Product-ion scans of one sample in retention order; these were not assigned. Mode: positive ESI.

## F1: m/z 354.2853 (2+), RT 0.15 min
strong (>30%): 77.1524 103.0758 235.1259 297.9655
medium (5-30%): 51.2791 51.6150 62.2262 66.6390

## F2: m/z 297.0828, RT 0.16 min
strong (>30%): 80.9485 91.0580 162.9975 181.0085 281.0507 283.0311
medium (5-30%): 82.9456 112.8501 132.9871 163.9155

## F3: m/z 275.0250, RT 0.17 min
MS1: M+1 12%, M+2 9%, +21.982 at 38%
strong (>30%): 135.0030
medium (5-30%): 80.9485 96.9223 98.9194
weak (<5%): 74.9256

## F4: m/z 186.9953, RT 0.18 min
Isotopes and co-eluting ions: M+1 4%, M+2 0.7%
strong (>30%): 104.9927

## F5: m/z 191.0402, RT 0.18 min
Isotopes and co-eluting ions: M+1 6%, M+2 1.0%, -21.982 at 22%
strong (>30%): 191.0402
medium (5-30%): 173.0298
weak (<5%): 62.9826 149.0233 167.0553

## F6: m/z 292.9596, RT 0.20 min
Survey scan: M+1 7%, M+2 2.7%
strong (>30%): 128.9536

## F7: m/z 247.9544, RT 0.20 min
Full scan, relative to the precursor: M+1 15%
strong (>30%): 82.9456 104.9928 105.9961
weak (<5%): 52.9037 220.7663 225.0449

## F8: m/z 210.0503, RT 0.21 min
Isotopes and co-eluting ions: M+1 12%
strong (>30%): 210.0498
medium (5-30%): 85.9024 106.0865

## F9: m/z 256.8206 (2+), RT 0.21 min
strong (>30%): 80.9485 82.9456
medium (5-30%): 138.9064 140.9035

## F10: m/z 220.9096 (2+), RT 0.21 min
strong (>30%): 80.9485
medium (5-30%): 104.9927

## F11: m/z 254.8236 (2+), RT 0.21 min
strong (>30%): 80.9485
medium (5-30%): 138.9064

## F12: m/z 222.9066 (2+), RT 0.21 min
strong (>30%): 80.9485 82.9456
medium (5-30%): 104.9927 225.0429
weak (<5%): 164.9203

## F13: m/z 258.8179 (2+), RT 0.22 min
strong (>30%): 80.9485 82.9455
medium (5-30%): 140.9033 154.9690
weak (<5%): 142.9005

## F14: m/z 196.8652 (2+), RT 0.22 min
strong (>30%): 80.9485

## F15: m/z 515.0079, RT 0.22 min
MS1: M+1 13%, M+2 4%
strong (>30%): 104.9927 128.9536 186.9953 268.9983
medium (5-30%): 80.9485

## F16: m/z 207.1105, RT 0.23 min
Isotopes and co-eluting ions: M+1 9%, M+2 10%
strong (>30%): 207.1104
medium (5-30%): 62.9824 166.0834
weak (<5%): 54.0003 80.0860

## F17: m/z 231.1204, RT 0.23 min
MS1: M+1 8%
strong (>30%): 80.9487 231.1203
medium (5-30%): 62.9827 71.0066 104.9935 122.9732 149.0186

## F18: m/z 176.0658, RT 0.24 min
strong (>30%): 134.0188 135.0028 176.0658
medium (5-30%): 61.0889 62.9825 65.0794 86.9936 158.0303

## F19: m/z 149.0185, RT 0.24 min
strong (>30%): 62.9826
medium (5-30%): 105.0340 149.0223
weak (<5%): 51.9632

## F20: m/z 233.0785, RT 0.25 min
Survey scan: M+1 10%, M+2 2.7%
strong (>30%): 233.0792
medium (5-30%): 62.9826 80.9486 82.9455 156.9852 174.9958 192.0438

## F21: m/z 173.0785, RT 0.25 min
strong (>30%): 173.0785
weak (<5%): 50.9821 76.0557 104.9924 116.1474

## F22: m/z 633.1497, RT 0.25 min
strong (>30%): 80.9486 82.9456 104.9927 128.9534 186.9951 244.9540 246.9509 268.9986
medium (5-30%): 292.9604 633.1503

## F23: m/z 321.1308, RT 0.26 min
strong (>30%): 62.9826 80.9486 82.9456
medium (5-30%): 96.9225 98.9196 162.9982 181.0084 312.8455

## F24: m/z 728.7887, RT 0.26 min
strong (>30%): 80.9486 82.9453 96.9223 101.0808 104.9930 128.9535 136.9804 244.9547 307.1692 596.9215

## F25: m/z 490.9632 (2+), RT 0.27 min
strong (>30%): 80.9485 104.9927 186.9954 244.9539
medium (5-30%): 82.9456 128.9536 138.9061 196.8651 198.8622 268.9985

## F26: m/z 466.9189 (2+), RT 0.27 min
strong (>30%): 80.9485 104.9927 186.9953 244.9540
medium (5-30%): 128.9537 162.9506 220.9098 268.9981

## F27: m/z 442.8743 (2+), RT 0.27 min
strong (>30%): 80.9485 104.9927 244.9541
medium (5-30%): 128.9536 162.9511 186.9952 220.9093

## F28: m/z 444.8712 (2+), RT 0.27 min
strong (>30%): 80.9485 82.9455 104.9927 244.9540
medium (5-30%): 96.9223 128.9535 162.9508 186.9951 222.9065 246.9500

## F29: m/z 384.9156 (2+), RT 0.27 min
strong (>30%): 80.9485 104.9927
medium (5-30%): 128.9533 162.9509 186.9951 244.9545

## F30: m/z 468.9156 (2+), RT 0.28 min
strong (>30%): 80.9485 82.9455 104.9927 186.9953
medium (5-30%): 128.9536 162.9512 222.9064 244.9542 246.9509 268.9980

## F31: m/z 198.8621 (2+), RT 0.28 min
strong (>30%): 80.9485 82.9455

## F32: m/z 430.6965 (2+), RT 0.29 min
strong (>30%): 80.9485
medium (5-30%): 82.9456 138.9064 196.8653 198.8624 254.8243 256.8210
weak (<5%): 140.9035

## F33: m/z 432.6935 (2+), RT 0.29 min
strong (>30%): 80.9485 82.9455 104.9927 186.9954
medium (5-30%): 128.9539 138.9067 140.9034 196.8652 198.8620 256.8206

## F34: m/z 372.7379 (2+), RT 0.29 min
strong (>30%): 80.9485
medium (5-30%): 82.9455 91.0577 138.9065 140.9036 196.8654 198.8620
weak (<5%): 256.8206

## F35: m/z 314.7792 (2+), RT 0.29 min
strong (>30%): 80.9485
medium (5-30%): 82.9455 138.9067 198.8623
weak (<5%): 140.9036 196.8653

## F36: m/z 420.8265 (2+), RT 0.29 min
strong (>30%): 80.9485 104.9926
medium (5-30%): 82.9455 128.9536 186.9952 220.9098 222.9063 244.9542
weak (<5%): 162.9508 198.8627

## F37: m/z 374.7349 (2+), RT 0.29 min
strong (>30%): 80.9485 82.9456
medium (5-30%): 128.9538 138.9065 140.9035 196.8651 198.8618 200.8595

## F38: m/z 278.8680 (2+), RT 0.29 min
strong (>30%): 80.9485
medium (5-30%): 104.9926
weak (<5%): 138.9065

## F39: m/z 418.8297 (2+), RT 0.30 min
strong (>30%): 80.9485 104.9928
medium (5-30%): 128.9533 162.9512 196.8645 220.9093 244.9537
weak (<5%): 138.9067 186.9957

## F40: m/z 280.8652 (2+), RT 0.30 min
strong (>30%): 80.9485 82.9456
medium (5-30%): 104.9927
weak (<5%): 299.0601

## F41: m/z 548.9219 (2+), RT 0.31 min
strong (>30%): 80.9485 104.9927 128.9536 186.9953 244.9540
medium (5-30%): 162.9508 196.8656 198.8622 256.8208 268.9981

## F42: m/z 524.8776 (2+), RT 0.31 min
strong (>30%): 80.9485 104.9927 128.9537 186.9954 244.9542
medium (5-30%): 162.9507 220.9105 268.9988
weak (<5%): 92.1609 165.4278

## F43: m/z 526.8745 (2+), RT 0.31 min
strong (>30%): 80.9485 82.9456 104.9927 128.9536 186.9954 244.9543
medium (5-30%): 162.9518 220.9098 222.9060 246.9512

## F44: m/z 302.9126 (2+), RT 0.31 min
strong (>30%): 80.9485 104.9927 128.9536
weak (<5%): 62.9826 186.9954 220.9104

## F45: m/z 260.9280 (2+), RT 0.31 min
strong (>30%): 62.9826 96.9223
medium (5-30%): 80.9485 82.9455
weak (<5%): 120.9666

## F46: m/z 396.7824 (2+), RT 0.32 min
strong (>30%): 80.9485
medium (5-30%): 82.9455 104.9927 138.9066 140.9035 196.8650 198.8628 220.9096 222.9063
weak (<5%): 62.9826

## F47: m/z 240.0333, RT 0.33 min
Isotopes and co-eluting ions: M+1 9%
strong (>30%): 158.0301
medium (5-30%): 80.9486 82.9456
weak (<5%): 208.1314

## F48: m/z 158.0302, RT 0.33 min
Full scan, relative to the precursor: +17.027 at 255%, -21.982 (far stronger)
strong (>30%): 158.0299
medium (5-30%): 53.0005 85.0597 134.9966 156.0935

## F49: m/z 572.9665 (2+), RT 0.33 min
strong (>30%): 80.9485 104.9927 128.9536 186.9953 244.9538 268.9982
medium (5-30%): 162.9511 292.9597
weak (<5%): 268.9155

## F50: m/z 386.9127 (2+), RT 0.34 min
strong (>30%): 80.9486 82.9456 104.9927 128.9537
medium (5-30%): 164.9489 186.9955 244.9531 246.9519

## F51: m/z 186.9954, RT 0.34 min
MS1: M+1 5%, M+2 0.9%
strong (>30%): 104.9927

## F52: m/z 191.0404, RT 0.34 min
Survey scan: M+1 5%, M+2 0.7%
strong (>30%): 191.0402
medium (5-30%): 173.0298
weak (<5%): 62.9825 134.9255 149.0235 167.0553

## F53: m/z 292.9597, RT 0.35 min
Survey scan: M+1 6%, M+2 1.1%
strong (>30%): 128.9536

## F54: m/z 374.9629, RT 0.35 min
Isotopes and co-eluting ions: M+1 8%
strong (>30%): 128.9536

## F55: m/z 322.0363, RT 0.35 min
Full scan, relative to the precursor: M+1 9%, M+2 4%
strong (>30%): 158.0301
medium (5-30%): 299.0627
weak (<5%): 104.9928 240.0331

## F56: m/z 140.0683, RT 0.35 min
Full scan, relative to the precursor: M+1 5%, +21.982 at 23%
strong (>30%): 74.0972 140.0682
medium (5-30%): 114.0891
weak (<5%): 112.0765 116.9855

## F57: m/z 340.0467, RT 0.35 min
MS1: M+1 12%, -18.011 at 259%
strong (>30%): 176.0415 176.0656
medium (5-30%): 54.0186 66.0299 134.0192 135.0031 308.2180

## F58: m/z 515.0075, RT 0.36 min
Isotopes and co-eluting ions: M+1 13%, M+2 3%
strong (>30%): 104.9927 186.9953 268.9983
medium (5-30%): 128.9536

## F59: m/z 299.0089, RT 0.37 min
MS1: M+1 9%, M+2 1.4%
strong (>30%): 135.0029
weak (<5%): 62.9825 104.9927

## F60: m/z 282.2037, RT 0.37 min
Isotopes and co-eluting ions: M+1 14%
strong (>30%): 250.1776
medium (5-30%): 282.2042
weak (<5%): 265.2601

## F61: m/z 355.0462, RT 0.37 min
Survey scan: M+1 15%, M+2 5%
strong (>30%): 191.0402
medium (5-30%): 62.9826 91.0580 128.9537 191.0766 231.0326 285.0090
weak (<5%): 178.8984 213.0220

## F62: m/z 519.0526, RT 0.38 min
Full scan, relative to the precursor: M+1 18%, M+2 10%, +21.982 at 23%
strong (>30%): 128.9535 191.0399
medium (5-30%): 55.9010 191.0766 231.0343 295.0244 318.9814

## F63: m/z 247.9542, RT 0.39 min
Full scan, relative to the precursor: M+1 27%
strong (>30%): 82.9456 104.9928 105.9962 225.0423

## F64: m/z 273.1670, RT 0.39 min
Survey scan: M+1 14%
strong (>30%): 191.0399 273.1671
medium (5-30%): 50.9985 62.9825 73.9000 95.9458 108.8996 191.0767 231.0330

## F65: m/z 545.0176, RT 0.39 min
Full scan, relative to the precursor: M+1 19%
strong (>30%): 128.9534 135.0030
medium (5-30%): 53.0505 64.0670 70.0334 104.9928 269.0253 292.0630 299.0100

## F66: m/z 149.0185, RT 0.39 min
strong (>30%): 62.9826 105.0338
weak (<5%): 102.9741

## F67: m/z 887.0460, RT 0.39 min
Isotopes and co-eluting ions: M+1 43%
strong (>30%): 128.9537 226.9880 268.9979 273.3336 477.5566 534.3167 554.7487 643.7553 720.0936 881.6573

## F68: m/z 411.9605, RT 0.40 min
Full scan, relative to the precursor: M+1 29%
strong (>30%): 82.9456 104.9927 128.9537
medium (5-30%): 65.0945 157.0547 158.0736 391.6826

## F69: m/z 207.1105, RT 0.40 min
strong (>30%): 62.9827 85.6528 168.2594 207.1112

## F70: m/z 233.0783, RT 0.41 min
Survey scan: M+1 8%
strong (>30%): 233.0784
medium (5-30%): 68.2431 71.1686 89.0135 118.6285 201.5087 203.6613

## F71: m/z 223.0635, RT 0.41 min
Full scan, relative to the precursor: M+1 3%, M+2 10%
strong (>30%): 80.9485 82.9456 223.0636
medium (5-30%): 91.0578 104.9926 207.0320
weak (<5%): 73.0479 84.8904 191.1044 215.9792

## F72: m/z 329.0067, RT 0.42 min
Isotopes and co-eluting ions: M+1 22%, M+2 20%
strong (>30%): 104.9927
medium (5-30%): 78.9563 82.9455 128.9538 247.0036

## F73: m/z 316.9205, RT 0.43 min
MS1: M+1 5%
strong (>30%): 128.9536
medium (5-30%): 234.9186
weak (<5%): 78.1887 79.6590 144.7573 156.4075

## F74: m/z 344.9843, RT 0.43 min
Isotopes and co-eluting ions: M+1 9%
strong (>30%): 104.9927
medium (5-30%): 62.9824 82.0621 128.9539 181.0084 262.9810
weak (<5%): 83.9574

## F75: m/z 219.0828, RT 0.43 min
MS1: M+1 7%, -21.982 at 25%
strong (>30%): 159.0504 219.0826
medium (5-30%): 52.0415 62.9826 78.9565 86.9936 141.1767 177.0610

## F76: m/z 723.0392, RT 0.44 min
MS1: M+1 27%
strong (>30%): 226.9877 268.9993 334.2086 626.8851
medium (5-30%): 66.0441 69.0749

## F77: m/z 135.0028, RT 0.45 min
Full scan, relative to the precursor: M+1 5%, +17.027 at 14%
strong (>30%): 62.9824 93.0373 107.0861 135.0033

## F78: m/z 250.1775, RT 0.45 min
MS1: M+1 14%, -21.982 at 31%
strong (>30%): 250.1775
medium (5-30%): 88.1046 197.2313 229.0008

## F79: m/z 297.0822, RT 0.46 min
strong (>30%): 281.0515 283.0289
medium (5-30%): 91.0581 230.0267

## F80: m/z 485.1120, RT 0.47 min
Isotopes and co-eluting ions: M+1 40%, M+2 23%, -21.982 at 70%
strong (>30%): 485.1121
medium (5-30%): 54.9541 73.9718 75.8801 83.0405

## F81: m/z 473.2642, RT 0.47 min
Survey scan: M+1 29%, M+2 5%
strong (>30%): 59.0613

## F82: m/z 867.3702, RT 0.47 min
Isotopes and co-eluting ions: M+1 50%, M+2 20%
strong (>30%): 453.1669
medium (5-30%): 292.9584
weak (<5%): 142.0680

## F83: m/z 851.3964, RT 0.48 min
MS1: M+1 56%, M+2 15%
strong (>30%): 437.1933

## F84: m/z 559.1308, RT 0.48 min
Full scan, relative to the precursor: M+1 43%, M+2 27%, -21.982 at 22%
strong (>30%): 62.9825 226.9874 268.9959 559.1304
medium (5-30%): 64.0041 104.9927 144.9852 156.0372 186.9955 529.4054

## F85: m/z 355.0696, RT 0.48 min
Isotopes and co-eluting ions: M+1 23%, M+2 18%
strong (>30%): 91.0582 191.0403 191.0764 285.0092
medium (5-30%): 57.9964 62.0651 73.0476 217.9435 355.0681

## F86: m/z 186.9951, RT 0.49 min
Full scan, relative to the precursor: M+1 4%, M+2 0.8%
strong (>30%): 104.9927

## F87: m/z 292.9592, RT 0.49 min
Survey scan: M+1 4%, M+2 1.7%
strong (>30%): 128.9536

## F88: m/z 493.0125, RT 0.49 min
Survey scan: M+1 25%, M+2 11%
strong (>30%): 104.9928 247.0036
medium (5-30%): 52.0751 128.9537 145.0836 186.9952 233.2733 236.9795 295.0310 329.0055

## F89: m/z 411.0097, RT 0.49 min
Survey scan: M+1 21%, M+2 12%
strong (>30%): 104.9926 247.0037
medium (5-30%): 82.9455 107.0442 128.9538

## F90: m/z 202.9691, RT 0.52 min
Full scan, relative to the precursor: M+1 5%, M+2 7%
strong (>30%): 119.0192 137.0296
medium (5-30%): 62.9826 101.0087 120.9667 136.1036 161.0662 179.0766

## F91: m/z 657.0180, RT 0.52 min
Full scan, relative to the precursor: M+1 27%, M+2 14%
strong (>30%): 55.9945 67.8804 79.0596 104.9928 121.0715 218.8495 244.9750 247.0042 329.0085

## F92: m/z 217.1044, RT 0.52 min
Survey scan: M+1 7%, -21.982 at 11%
strong (>30%): 217.1046
medium (5-30%): 60.1960 77.8726 137.5149 160.0562 166.2260

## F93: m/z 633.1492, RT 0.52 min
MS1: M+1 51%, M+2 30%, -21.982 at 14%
strong (>30%): 92.8733 127.0420 153.1896 345.0452 396.7523 417.2019 618.5317 633.1425

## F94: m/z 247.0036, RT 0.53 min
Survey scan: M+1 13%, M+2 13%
strong (>30%): 104.9927
medium (5-30%): 82.9456

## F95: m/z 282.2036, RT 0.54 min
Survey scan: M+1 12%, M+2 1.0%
strong (>30%): 250.1774
medium (5-30%): 104.9927 182.9806 282.2040

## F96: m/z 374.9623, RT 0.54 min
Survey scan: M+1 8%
strong (>30%): 128.9537
medium (5-30%): 59.4199 88.6545 151.8426

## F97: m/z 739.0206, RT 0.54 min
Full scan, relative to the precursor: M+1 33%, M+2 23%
strong (>30%): 52.8953 95.9824 104.9928 119.9528 189.1630 244.9786 247.0044 273.0562 480.4243

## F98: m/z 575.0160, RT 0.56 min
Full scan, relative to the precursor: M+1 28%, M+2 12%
strong (>30%): 104.9928 247.0038
medium (5-30%): 54.9889 88.0118 182.9744 329.0078

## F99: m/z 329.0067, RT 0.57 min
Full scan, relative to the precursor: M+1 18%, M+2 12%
strong (>30%): 104.9927
medium (5-30%): 247.0041

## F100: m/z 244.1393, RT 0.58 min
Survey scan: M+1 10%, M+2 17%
strong (>30%): 119.0192 137.0294 142.0349 160.0456 161.0659 179.0762
medium (5-30%): 101.0091 183.0357
weak (<5%): 57.0180 135.0321

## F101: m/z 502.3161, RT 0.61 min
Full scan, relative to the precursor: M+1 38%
strong (>30%): 88.1128 131.1193 247.8771 343.6588

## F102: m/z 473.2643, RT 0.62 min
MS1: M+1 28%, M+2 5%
strong (>30%): 59.0613

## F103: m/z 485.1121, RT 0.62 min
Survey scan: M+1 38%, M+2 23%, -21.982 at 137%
strong (>30%): 107.0837 485.1138
medium (5-30%): 107.0556 172.1883 302.7406

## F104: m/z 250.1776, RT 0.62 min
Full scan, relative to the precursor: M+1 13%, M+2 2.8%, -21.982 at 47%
strong (>30%): 250.1776
medium (5-30%): 57.7754 59.5169 59.6784 68.1926 78.7224 161.4255 181.2194 194.4151 227.0221

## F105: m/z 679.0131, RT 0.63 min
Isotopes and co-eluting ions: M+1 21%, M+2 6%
strong (>30%): 186.9952 268.9981
medium (5-30%): 104.9925 628.6456

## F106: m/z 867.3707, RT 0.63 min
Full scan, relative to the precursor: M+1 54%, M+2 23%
strong (>30%): 71.9522 75.0347 100.8979 393.9605 453.1606 528.9225 844.9919

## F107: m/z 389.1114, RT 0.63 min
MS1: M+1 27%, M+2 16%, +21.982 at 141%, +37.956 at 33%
strong (>30%): 55.7114 62.3712 70.1881 80.9759 99.5080 103.8036 119.6383 323.3922

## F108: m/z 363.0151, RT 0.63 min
strong (>30%): 67.0120 88.9825 98.9195 104.9926 163.8298 182.0103 201.7698 224.9563

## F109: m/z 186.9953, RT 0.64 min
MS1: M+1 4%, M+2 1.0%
strong (>30%): 104.9927

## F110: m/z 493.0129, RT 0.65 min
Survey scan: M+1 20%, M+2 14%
strong (>30%): 104.9927 247.0048
medium (5-30%): 186.9955 257.9170 329.0094

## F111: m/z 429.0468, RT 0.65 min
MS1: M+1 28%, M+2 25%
strong (>30%): 64.0298 81.9437 199.0466 231.0220 253.2974 389.6983

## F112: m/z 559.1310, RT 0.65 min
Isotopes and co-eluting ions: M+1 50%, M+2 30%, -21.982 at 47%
strong (>30%): 238.7718 559.1293
medium (5-30%): 74.0322 248.0874

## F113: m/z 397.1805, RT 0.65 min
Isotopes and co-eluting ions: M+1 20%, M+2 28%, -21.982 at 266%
strong (>30%): 68.9419 70.9154 104.1141 159.8421 397.1812

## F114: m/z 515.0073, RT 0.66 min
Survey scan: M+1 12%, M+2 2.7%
strong (>30%): 104.9927 186.9952 268.9983
medium (5-30%): 198.8585 226.0062 352.7636 413.0896 490.3314
weak (<5%): 56.0701

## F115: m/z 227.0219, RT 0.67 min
strong (>30%): 62.9826 144.0325
medium (5-30%): 94.1194 104.1086 121.0167 139.0273 144.9850 162.0431 163.0637 181.0757

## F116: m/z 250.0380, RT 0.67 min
strong (>30%): 58.0006 59.9343 67.9431 70.8825 175.0881 227.0218 227.0413 229.0017 247.0128

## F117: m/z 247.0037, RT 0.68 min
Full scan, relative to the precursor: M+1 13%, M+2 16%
strong (>30%): 104.9927
weak (<5%): 82.9455

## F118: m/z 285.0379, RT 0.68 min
strong (>30%): 62.9827 120.9665 137.0011 225.0428 225.0627 227.0399
medium (5-30%): 50.9686 227.0207 269.0076 285.0373

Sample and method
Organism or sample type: Homo sapiens
Instrument: Thermo Scientific Q Exactive Orbitrap
Material: cerebrospinal fluid
Method: lipidomics positive mode
Treatment: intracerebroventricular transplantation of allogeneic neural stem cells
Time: run-in start (before transplantation)
Clinical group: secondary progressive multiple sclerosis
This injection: time group: START
Study: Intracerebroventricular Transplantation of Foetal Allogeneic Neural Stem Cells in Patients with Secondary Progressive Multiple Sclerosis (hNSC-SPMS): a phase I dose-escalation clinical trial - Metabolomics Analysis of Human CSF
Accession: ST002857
